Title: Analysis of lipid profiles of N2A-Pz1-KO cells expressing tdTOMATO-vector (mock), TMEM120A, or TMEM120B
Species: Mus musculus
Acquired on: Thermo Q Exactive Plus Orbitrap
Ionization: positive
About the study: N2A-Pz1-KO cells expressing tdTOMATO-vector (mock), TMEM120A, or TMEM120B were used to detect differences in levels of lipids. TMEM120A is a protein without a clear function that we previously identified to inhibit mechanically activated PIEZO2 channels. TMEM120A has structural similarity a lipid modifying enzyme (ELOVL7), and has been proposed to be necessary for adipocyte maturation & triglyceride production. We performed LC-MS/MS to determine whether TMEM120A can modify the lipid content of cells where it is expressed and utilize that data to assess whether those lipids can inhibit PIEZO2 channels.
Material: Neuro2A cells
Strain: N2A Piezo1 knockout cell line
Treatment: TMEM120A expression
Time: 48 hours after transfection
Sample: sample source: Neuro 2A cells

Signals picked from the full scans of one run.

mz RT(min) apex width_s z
377.1713 9.42 7.6e4 6 -
1065.6828 9.42 7.3e4 5 -
608.3909 9.43 7.1e5 16 -
534.2946 9.43 4.8e5 11 1
623.3154 9.43 4.3e5 9 1
594.3752 9.43 4.2e5 16 -
663.5211 9.43 1.9e5 12 -
1039.6676 9.43 1.6e5 6 1
531.3284 9.43 1.5e5 8 2
468.3443 9.43 1.3e5 11 -
804.6025 9.43 1.1e5 9 -
677.5366 9.43 9.6e4 11 -
1045.6200 9.43 8.8e4 8 1
532.4055 9.43 7.7e4 16 -
562.4010 9.44 3.9e5 12 -
336.3252 9.44 2.0e5 13 1
355.1895 9.44 1.8e5 10 -
610.2788 9.44 1.6e5 10 1
618.3599 9.44 1.4e5 7 -
556.3027 9.44 9.7e4 7 -
650.5086 9.44 9.3e4 10 -
450.4145 9.44 7.8e4 15 -
441.4404 9.44 7.3e4 9 -
380.3361 9.45 4.1e5 13 1
576.4164 9.45 4.0e5 10 1
610.3338 9.45 1.8e5 10 -
598.3704 9.46 1.7e5 23 -
333.2992 9.46 1.4e5 17 -
588.3432 9.46 1.2e5 12 -
999.6377 9.46 9.3e4 14 1
668.3752 9.46 9.2e4 12 -
307.2262 9.47 1.6e5 3 -
470.3832 9.47 1.4e5 14 1
645.2973 9.47 7.7e4 10 -
420.4038 9.48 1.4e5 20 -
583.4431 9.48 9.7e4 11 -
550.2893 9.49 6.4e5 11 1
548.2949 9.49 2.7e5 9 1
652.4172 9.49 2.3e5 10 -
350.3256 9.49 3.2e5 22 -
344.3515 9.49 1.8e5 10 -
363.3096 9.49 1.2e5 8 -
664.5244 9.49 1.0e5 9 -
725.4778 9.49 9.8e4 12 -
630.3727 9.49 8.4e4 15 -
563.4038 9.50 1.9e5 8 -
548.3604 9.50 1.5e5 7 -
442.2944 9.50 1.2e5 5 -
636.3855 9.50 8.2e4 16 -
556.3231 9.51 4.1e5 18 -
609.3942 9.51 2.8e5 13 -
760.5762 9.51 2.0e5 15 -
476.2747 9.51 2.0e5 9 1
649.5054 9.51 1.6e5 12 -
484.2606 9.51 1.2e5 8 1
440.2787 9.52 6.3e5 12 1
430.3882 9.52 4.8e5 11 1
724.4741 9.52 2.2e5 11 -
739.4013 9.52 1.4e5 12 -
398.2318 9.53 6.4e5 10 1
527.4338 9.53 2.5e5 13 -
321.2391 9.53 1.8e5 10 -
650.4013 9.53 1.5e5 10 1
622.4815 9.53 9.1e4 7 -
662.3992 9.53 8.3e4 16 -
316.2839 9.54 1.5e5 17 -
746.4563 9.54 8.3e4 5 -
311.2548 9.54 8.1e4 15 -
975.6393 9.55 2.0e5 7 -
383.1398 9.55 1.8e5 9 -
384.2160 9.55 1.1e5 7 -
710.4585 9.55 1.1e5 21 -
594.2479 9.55 8.9e4 9 -
674.3988 9.55 8.5e4 13 -
606.3750 9.55 7.7e4 23 -
1080.6335 9.55 7.4e4 7 -
653.4204 9.55 7.4e4 16 -
622.4065 9.55 2.3e5 15 1
997.6210 9.55 1.9e5 7 1
307.2261 9.55 1.2e5 8 -
413.2063 9.55 1.1e5 8 -
368.3152 9.55 8.5e4 6 -
355.2811 9.55 7.7e4 7 -
359.3147 9.55 7.4e4 21 -
620.3908 9.56 2.1e5 16 1
391.1297 9.56 1.6e5 7 -
756.4640 9.56 9.2e4 18 -
494.3594 9.56 9.0e4 11 -
634.4065 9.57 4.7e5 17 1
406.3882 9.57 1.7e5 13 -
752.4693 9.57 1.7e5 24 1
426.2629 9.57 1.4e5 12 1
976.6421 9.57 1.2e5 7 -
524.3141 9.57 1.1e5 9 -
729.3799 9.57 8.6e4 5 -
756.4274 9.57 8.2e4 10 -
656.3886 9.57 7.5e4 7 -
319.2836 9.58 3.3e5 10 -
513.3182 9.58 2.2e5 11 1
1007.6079 9.58 2.0e5 9 1
